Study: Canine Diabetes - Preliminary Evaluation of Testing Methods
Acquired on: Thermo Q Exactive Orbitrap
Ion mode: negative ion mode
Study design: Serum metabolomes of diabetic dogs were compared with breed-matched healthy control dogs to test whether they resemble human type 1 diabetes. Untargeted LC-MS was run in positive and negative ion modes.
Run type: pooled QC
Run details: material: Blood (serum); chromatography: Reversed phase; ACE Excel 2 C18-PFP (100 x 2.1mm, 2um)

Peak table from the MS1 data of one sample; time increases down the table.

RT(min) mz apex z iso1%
15.01 191.0573 4.4e4 - -
15.01 198.0782 3.6e4 - -
15.01 184.0628 3.4e4 - -
15.01 189.0780 3.4e4 - -
15.02 153.8684 1.8e5 - -
15.02 155.8656 1.2e5 - -
15.02 116.7954 7.3e4 - -
15.02 197.8078 6.1e4 - -
15.02 195.8109 4.7e4 - -
15.02 117.0627 6.1e4 - -
15.02 116.9611 1.5e5 1 14
15.03 138.0672 5.7e4 - -
15.04 838.5947 5.1e4 - -
15.05 117.0602 9.0e4 - -
15.05 924.5065 5.7e4 - -
15.05 117.0621 8.0e4 - -
15.06 83.9300 3.6e4 - -
15.06 90.0093 8.9e4 - -
15.06 107.0250 7.1e4 - -
15.06 159.0674 5.0e4 - -
15.06 95.0249 4.3e4 - -
15.06 113.0355 3.5e4 - -
15.07 104.0251 6.7e4 - -
15.07 186.0784 5.5e4 - -
15.07 150.0671 5.0e4 - -
15.07 297.2432 6.0e4 - -
15.08 801.5483 1.0e5 - -
15.08 172.0629 4.3e4 - -
15.08 299.2591 3.5e4 - -
15.08 120.0203 3.4e4 - -
15.09 112.9987 1.2e5 - -
15.09 121.0294 3.5e4 - -
15.09 117.0600 1.5e5 1 12
15.09 271.2277 1.2e5 1 20
15.09 116.7951 1.1e5 - -
15.09 838.6027 3.9e4 - -
15.10 116.7982 1.2e5 - -
15.10 117.0631 9.2e4 - -
15.10 90.0092 4.5e4 - -
15.10 116.9607 1.4e5 - -
